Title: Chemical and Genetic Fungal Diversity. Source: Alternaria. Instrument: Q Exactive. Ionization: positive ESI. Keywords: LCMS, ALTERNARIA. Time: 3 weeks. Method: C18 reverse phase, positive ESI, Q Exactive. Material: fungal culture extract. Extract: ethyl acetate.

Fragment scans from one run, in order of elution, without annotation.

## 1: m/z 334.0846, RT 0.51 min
10-100% at m/z 158.9739, 270.0422, 288.0527, 293.0581, 311.0686.
0-10% at m/z 176.9844, 252.0307, 271.0446, 289.0562, 294.0613.

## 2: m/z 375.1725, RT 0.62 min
10-100% at m/z 161.0546, 205.0808, 358.1030.
0-10% at m/z 151.0727, 193.0804, 206.0835, 249.1069, 272.0813, 335.1652.

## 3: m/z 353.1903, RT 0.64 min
10-100% at m/z 139.0726, 151.0726, 171.0988, 183.0988.
0-10% at m/z 95.0853, 152.0756, 163.0727, 181.0969, 195.0986, 289.1385.

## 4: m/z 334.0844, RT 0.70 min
10-100% at m/z 270.0423, 288.0528, 293.0582, 311.0687.
0-10% at m/z 158.9738, 176.9844, 252.0307, 289.0561, 294.0622, 334.0846.

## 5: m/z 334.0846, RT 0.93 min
10-100% at m/z 158.9738, 270.0421, 288.0526, 293.0580, 311.0685.
0-10% at m/z 176.9845, 252.0307, 289.0557, 294.0615, 334.0836.

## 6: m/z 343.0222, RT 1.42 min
10-100% at m/z 109.1013, 278.0500, 279.0534, 319.0763, 343.0219.
0-10% at m/z 119.0856, 123.0442, 296.0614, 301.0663, 320.0784.

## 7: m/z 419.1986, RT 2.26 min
10-100% at m/z 205.0808, 237.1069, 249.1070, 419.1996.
0-10% at m/z 84.0808, 139.0728, 161.0545, 193.0810, 250.1097, 298.2009.

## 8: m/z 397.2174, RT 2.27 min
10-100% at m/z 139.0728, 141.0881, 151.0728, 153.0884, 165.0883, 181.0827, 183.0989, 195.0991, 333.1635.
0-10% at m/z 81.0700.

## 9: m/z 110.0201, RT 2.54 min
10-100% at m/z 87.0040, 96.0093.
0-10% at m/z 53.0390, 55.0546, 67.0543, 77.9987, 81.0699, 82.0651, 83.0491, 92.0493.

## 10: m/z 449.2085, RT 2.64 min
10-100% at m/z 161.0546, 173.0545, 205.0808, 217.0807, 237.1070, 249.1070, 279.1174, 387.1722, 419.1993.
0-10% at m/z 267.1167.

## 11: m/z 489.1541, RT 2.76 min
10-100% at m/z 236.0591, 238.0750, 254.0699, 264.0540, 282.0649, 300.0752, 305.0809, 489.1539.
0-10% at m/z 138.0227, 156.0331.

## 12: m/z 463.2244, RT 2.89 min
10-100% at m/z 205.0808, 237.1069, 249.1070, 463.2247.
0-10% at m/z 250.1098, 285.1006.

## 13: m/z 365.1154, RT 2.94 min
10-100% at m/z 151.0726, 223.0415, 241.0522, 265.0518, 283.0625, 301.0734, 302.0772, 324.0909.
0-10% at m/z 139.0725, 284.0651.

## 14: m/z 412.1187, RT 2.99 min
10-100% at m/z 242.1411, 412.1183.
0-10% at m/z 214.1071, 241.1333, 243.1447, 292.1161, 312.1705, 372.0993.

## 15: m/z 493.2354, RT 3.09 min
10-100% at m/z 205.0809, 249.1071, 279.1176, 431.1985, 463.2246.
0-10% at m/z 217.0807, 237.1069, 261.1069, 281.1333, 493.2354.

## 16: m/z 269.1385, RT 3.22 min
10-100% at m/z 107.0855, 131.0856, 136.0618, 145.1012, 149.0961, 163.1117, 167.1066, 191.1066, 209.1171, 223.1328.

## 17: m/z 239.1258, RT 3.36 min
10-100% at m/z 153.0910, 198.1125, 239.1255.
0-10% at m/z 125.0234, 142.0499, 163.0728, 181.0860, 197.0809, 199.1159, 221.0809.

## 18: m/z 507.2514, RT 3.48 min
10-100% at m/z 205.0807, 249.1070, 281.1331, 293.1333, 325.1591, 337.1592, 507.2511.
0-10% at m/z 151.0726, 250.1098, 338.1615.

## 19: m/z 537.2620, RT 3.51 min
10-100% at m/z 205.0809, 249.1071, 261.1071, 281.1331, 293.1335, 323.1434, 325.1593, 337.1592, 475.2247, 507.2510.

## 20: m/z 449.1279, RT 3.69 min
10-100% at m/z 177.0270, 229.0748, 232.0994, 241.0845, 297.0894, 300.0887, 357.1345, 368.1263, 369.1295, 386.1371.

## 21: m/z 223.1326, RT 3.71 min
10-100% at m/z 71.0492, 93.0699, 95.0855, 97.0648, 121.0648, 123.0804, 159.1167, 177.1273, 183.1015, 223.1309.

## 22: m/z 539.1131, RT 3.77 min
10-100% at m/z 368.1274, 369.1350, 539.1133.
0-10% at m/z 310.1325, 328.1426, 370.1390, 439.1649, 440.1691.

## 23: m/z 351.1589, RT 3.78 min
10-100% at m/z 292.1217, 310.1324, 328.1429, 351.1610.
0-10% at m/z 238.1111, 241.0618, 256.1218, 311.1358, 329.1465, 333.1442.

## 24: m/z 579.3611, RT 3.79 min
10-100% at m/z 294.1674, 308.1830.
0-10% at m/z 309.1864, 405.1921.

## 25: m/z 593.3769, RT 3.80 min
10-100% at m/z 306.1674, 308.1830, 310.1986.
0-10% at m/z 307.1709, 309.1865, 322.1330.

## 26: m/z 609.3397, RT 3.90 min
10-100% at m/z 306.1373, 324.1477, 342.1584, 365.1743, 609.3408.
0-10% at m/z 170.0124, 322.1623, 325.1512, 343.1619, 591.3307.

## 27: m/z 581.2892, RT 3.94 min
10-100% at m/z 205.0809, 249.1071, 261.1071, 293.1334, 337.1592, 355.1700, 367.1697, 519.2512, 551.2774, 581.2839.

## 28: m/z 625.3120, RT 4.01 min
10-100% at m/z 322.1096, 338.1031, 339.1111, 340.1198, 381.1468.
0-10% at m/z 309.1021, 324.1480, 341.1230, 342.1584, 358.1299.

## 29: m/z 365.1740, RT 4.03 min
10-100% at m/z 160.0281, 306.1377, 324.1479, 325.1512, 342.1585.
0-10% at m/z 142.0177, 215.1275, 257.1053, 330.2062, 343.1623.

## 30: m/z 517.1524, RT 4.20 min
10-100% at m/z 258.0675, 272.0828, 289.0858, 290.0930, 304.1092, 305.0629, 309.0941, 322.0654, 355.0995, 356.1026.

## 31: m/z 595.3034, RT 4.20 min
10-100% at m/z 249.1070, 337.1591, 369.1853, 595.3018.
0-10% at m/z 122.0712, 338.1620, 370.1887.

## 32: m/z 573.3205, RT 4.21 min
10-100% at m/z 165.0883, 177.0883, 195.0990, 207.0988, 283.1513, 301.1618.
0-10% at m/z 163.0725, 208.1022, 239.1247, 315.1772.

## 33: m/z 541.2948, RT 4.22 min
10-100% at m/z 165.0883, 177.0883, 195.0989, 207.0989, 283.1512, 301.1617.
0-10% at m/z 253.1405, 481.3495, 499.2668, 541.2914.

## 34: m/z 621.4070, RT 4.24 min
10-100% at m/z 320.1830, 322.1984, 323.2019.
0-10% at m/z 321.1863, 324.2133.

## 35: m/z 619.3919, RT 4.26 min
10-100% at m/z 320.1829, 321.1862, 322.1981.
0-10% at m/z 86.0964, 181.1335, 209.1286.

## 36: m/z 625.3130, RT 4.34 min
10-100% at m/z 217.0807, 249.1070, 261.1069, 337.1592, 367.1694, 369.1852, 399.1961, 531.2509, 563.2764, 595.3027.

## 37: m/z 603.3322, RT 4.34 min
10-100% at m/z 163.0727, 177.0882, 195.0989, 207.0988, 225.1093, 239.1251, 269.1356, 283.1512, 301.1616, 315.1777.

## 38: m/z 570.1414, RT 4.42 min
10-100% at m/z 523.1460, 570.1412.
0-10% at m/z 164.0192, 177.0270, 302.1285, 324.1105, 336.1085, 379.1160, 408.1183, 524.1495.

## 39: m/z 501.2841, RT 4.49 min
10-100% at m/z 191.1066, 221.1329, 223.1482, 265.1588, 283.1692, 405.2418, 423.2523, 471.2743, 483.2714, 501.2814.

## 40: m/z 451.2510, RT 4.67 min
10-100% at m/z 177.0882, 207.0988, 253.1405, 283.1511.
0-10% at m/z 178.0921, 208.1024, 284.1539, 301.1614, 329.1927, 377.2138.

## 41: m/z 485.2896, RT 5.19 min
10-100% at m/z 81.0699, 85.0648, 113.0596, 121.1012, 139.1117, 183.1168, 210.1400, 223.1481, 265.1587, 283.1691.

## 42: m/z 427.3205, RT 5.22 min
10-100% at m/z 81.0699, 85.0648, 123.1168, 141.1274, 213.1637, 267.1742, 285.1848, 286.1921, 287.2001, 427.3268.

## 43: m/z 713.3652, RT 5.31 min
10-100% at m/z 207.0990, 337.1593, 369.1854, 651.3290, 652.3314, 683.3542.
0-10% at m/z 177.0883, 261.1070, 338.1622, 413.2116.

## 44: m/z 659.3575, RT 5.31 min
10-100% at m/z 163.0725, 177.0882, 207.0988, 283.1512, 301.1617.
0-10% at m/z 208.1021, 223.1300, 239.1250, 253.1407, 269.1356.

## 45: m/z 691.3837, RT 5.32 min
10-100% at m/z 163.0726, 177.0883, 207.0988, 239.1249, 253.1408, 283.1512, 301.1617.
0-10% at m/z 208.1026, 269.1350, 377.2147.

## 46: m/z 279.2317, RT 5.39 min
10-100% at m/z 67.0544, 70.0652, 81.0699, 95.0855, 109.1012, 121.1012, 123.1168, 135.1168, 261.2216, 279.2301.

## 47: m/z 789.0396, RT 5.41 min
10-100% at m/z 245.1073, 246.1106, 398.1372, 527.0333.
0-10% at m/z 199.0714, 314.1136, 370.1422, 399.1440, 507.1156, 528.0361.

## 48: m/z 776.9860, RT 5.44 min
10-100% at m/z 245.1071, 246.1105, 270.0872, 398.1368, 495.0610.
0-10% at m/z 155.0451, 366.0030, 399.1435, 496.0638, 527.0331.

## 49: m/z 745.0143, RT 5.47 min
10-100% at m/z 245.1072, 246.1106, 270.0872, 398.1367, 495.0611.
0-10% at m/z 155.0451, 266.0922, 283.0945, 399.1429, 496.0638.

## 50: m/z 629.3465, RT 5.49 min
10-100% at m/z 177.0883, 207.0989, 283.1513, 301.1618.
0-10% at m/z 178.0923, 208.1022, 253.1407, 269.1355, 284.1539, 315.1775.

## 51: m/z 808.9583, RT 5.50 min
10-100% at m/z 245.1072, 246.1105, 398.1370, 399.1440, 527.0334.
0-10% at m/z 155.0451, 270.0872, 370.1419, 528.0359.

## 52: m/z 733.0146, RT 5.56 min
10-100% at m/z 155.0451, 232.0995, 233.1072, 242.0922, 252.0766, 254.0923, 270.0873, 366.0032, 369.1342.
0-10% at m/z 214.0975.

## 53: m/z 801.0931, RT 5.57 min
10-100% at m/z 245.1072, 246.1107, 539.0876.
0-10% at m/z 199.0713, 296.1027, 425.1602, 442.1636, 443.1707, 507.1149, 540.0906.

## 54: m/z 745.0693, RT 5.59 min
10-100% at m/z 155.0451, 181.0607, 199.0713, 232.0994, 233.1071, 245.1071, 252.0766, 270.0872, 366.0031, 413.1605.

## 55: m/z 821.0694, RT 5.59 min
10-100% at m/z 181.0608, 199.0714, 232.0995, 233.1070, 245.1073, 268.1080, 296.1028, 298.1185, 314.1134, 413.1605.

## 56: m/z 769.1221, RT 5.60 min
10-100% at m/z 245.1072, 246.1105, 507.1155.
0-10% at m/z 199.0714, 425.1604, 443.1711, 508.1181.

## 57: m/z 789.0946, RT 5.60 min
10-100% at m/z 181.0607, 199.0713, 232.0995, 233.1070, 296.1028, 298.1184, 314.1133, 410.0294, 413.1606.
0-10% at m/z 286.1185.

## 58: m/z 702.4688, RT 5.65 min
10-100% at m/z 60.0446, 280.2635, 298.2740, 316.2843, 317.2878.
0-10% at m/z 81.0699, 95.0855.

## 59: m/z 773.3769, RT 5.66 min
10-100% at m/z 175.0154, 275.0678, 331.1301, 387.1926.
0-10% at m/z 71.0492, 83.0491, 101.0597, 231.0780, 332.1336, 388.1962.

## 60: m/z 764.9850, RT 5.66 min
10-100% at m/z 155.0450, 232.0994, 233.1071, 252.0766, 254.0923, 270.0869, 369.1340, 370.1372, 619.0874.
0-10% at m/z 505.1616.
